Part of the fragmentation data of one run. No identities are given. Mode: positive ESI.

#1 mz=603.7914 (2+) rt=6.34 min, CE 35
Major: 178.2822 178.2917. Minor: 200.3101 315.7906 437.2500 475.0624 577.0817 721.8918 839.9100 1090.5894.

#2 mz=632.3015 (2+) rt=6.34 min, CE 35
Major: 120.0806 445.2516 574.2936 632.3012 645.3304 758.4139. Minor: 141.0657 159.0762 187.0713 646.3332.

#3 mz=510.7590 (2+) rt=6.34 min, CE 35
Major: 86.0962 120.0806 235.1076 236.1109 263.1024 445.2516 574.2938 575.2966 645.3307 646.3336.

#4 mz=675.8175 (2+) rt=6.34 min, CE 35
Major: 120.0803 445.2516 645.3296 646.3331 647.3356 667.8125 677.3195 758.4125 759.4139 760.4178.

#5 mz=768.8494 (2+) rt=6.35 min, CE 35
Major: 645.3312 768.8495. Minor: 187.0713 445.2517 574.2942 675.8180 758.4153 759.8445 905.4821 1077.5306.

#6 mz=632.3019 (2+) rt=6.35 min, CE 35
Major: 120.0803 159.0758 178.2923 187.0707 445.2504 574.2935 633.8042 645.3299 646.3327 759.4174.

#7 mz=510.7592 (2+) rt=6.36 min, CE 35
Major: 86.0961 120.0804 235.1074 236.1105 263.1021 445.2514 574.2922 575.2959 646.3329 647.3333.

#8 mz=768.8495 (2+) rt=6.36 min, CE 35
Major: 187.0708 445.2507 574.2924 645.3301 646.3331 758.4144 759.4168 770.3522 906.4843 1078.5332.

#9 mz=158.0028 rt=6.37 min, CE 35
Major: 60.9862 78.9967 97.0072 106.9915 125.0021. Minor: 63.0019 67.0539 75.9351 80.9447 95.0852.

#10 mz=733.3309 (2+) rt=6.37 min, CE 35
Major: 445.2517 574.2941 645.3311 733.3311 758.4144 905.4822 1077.5303. Minor: 185.0557 187.0713 242.0772.

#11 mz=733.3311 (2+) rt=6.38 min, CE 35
Major: 185.0556 445.2517 574.2939 645.3309 646.3337 734.8348 758.4146 759.4172 906.4857 1078.5330.

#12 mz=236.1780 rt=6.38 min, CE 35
Major: 86.0961 87.0994. Minor: 58.0649.

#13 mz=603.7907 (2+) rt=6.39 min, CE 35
Major: 120.0804 284.0871 431.1549 445.2507 574.2929 603.7900 645.3300 646.3331 758.4135. Minor: 403.1606.

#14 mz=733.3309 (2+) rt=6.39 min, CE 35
Major: 185.0556 445.2515 645.3308 646.3337 647.3362 725.3284 734.8348 759.4171 760.4193 1079.5355.

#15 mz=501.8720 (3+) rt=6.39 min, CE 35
Major: 501.8721. Minor: 120.0806 175.1189 264.0739 445.2513 463.5296 463.8635 495.8693 496.2011 574.2933.

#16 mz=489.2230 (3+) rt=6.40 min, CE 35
Major: 102.0548 120.0806 175.1189 388.2300 445.2516 574.2938 645.3307 646.3336 708.2460 821.3297.

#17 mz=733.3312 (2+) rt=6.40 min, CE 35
Major: 178.2887 646.3336 734.8346 735.3359. Minor: 446.2532 647.3358 725.8284 759.4169 760.4192 1080.5398.

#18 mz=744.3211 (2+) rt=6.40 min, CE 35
Major: 744.3214. Minor: 175.1188 396.1486 445.2514 583.1595 686.8074 687.3090 735.3151 735.8131 905.4814.

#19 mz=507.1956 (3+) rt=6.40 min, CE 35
Major: 175.0713 175.1189 388.2300 445.2513 507.1957 574.2934 645.3303. Minor: 120.0806 446.2541 556.2830.

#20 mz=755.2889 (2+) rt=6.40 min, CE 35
Major: 445.2509 556.2827 719.2675 719.7673 728.2732 728.7737 737.2783 737.7791 746.2845 746.7858.

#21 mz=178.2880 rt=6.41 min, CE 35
Major: 43.0177 45.0333 55.9342 63.9421 68.9425 73.0281 79.0540 84.9593 91.0539 105.0180.

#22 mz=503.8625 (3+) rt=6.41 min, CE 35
Major: 175.1184 388.2294 445.2506 556.2823 574.2927 645.3293 865.2446. Minor: 102.0545 120.0803 446.2534.

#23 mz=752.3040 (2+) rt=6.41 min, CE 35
Major: 752.3042. Minor: 175.1185 472.2180 694.7902 695.2918 734.2934 734.7915 743.2990 743.7990 905.4817.

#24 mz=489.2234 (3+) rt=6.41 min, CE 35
Major: 102.0545 120.0803 175.0708 445.2506 446.2532 574.2928 575.2951 645.3299 646.3325 708.2452.

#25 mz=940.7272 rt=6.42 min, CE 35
Major: 87.0416 235.9489 291.9116 354.3125 696.0787 748.3788.

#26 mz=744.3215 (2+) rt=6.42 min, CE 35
Major: 175.1185 178.2928 687.3092 736.3073 745.8220. Minor: 178.2827 445.2506 687.8102 735.8146 736.8070.

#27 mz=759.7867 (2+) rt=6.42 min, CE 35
Major: 750.7808 751.2821 759.7864. Minor: 149.6118 175.1185 445.2509 556.2832 574.2937 645.3297 742.2772.

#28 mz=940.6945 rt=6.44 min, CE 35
Major: 84.9948 92.9888 119.0096 326.2457.

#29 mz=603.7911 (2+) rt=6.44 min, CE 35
Major: 120.0803 178.2868 284.0870 431.1549 445.2508 574.2937 603.7907 645.3306 646.3326 758.4144.

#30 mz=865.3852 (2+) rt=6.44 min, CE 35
Major: 149.6068 149.6171 733.3298 733.8312. Minor: 149.5972 149.6270 445.2510 574.2923 645.3300 1077.5248.

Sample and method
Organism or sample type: Homo sapiens
MS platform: Thermo Orbitrap Fusion Lumos Tribrid
Sample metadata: material: bone marrow serum; clinical group: leukemia, short-term responder to CD19 CAR T therapy; treatment: CD19 CAR T cell therapy; time: day 28 after CAR T infusion; method: reversed-phase positive; outcome: Short term responders
Dataset: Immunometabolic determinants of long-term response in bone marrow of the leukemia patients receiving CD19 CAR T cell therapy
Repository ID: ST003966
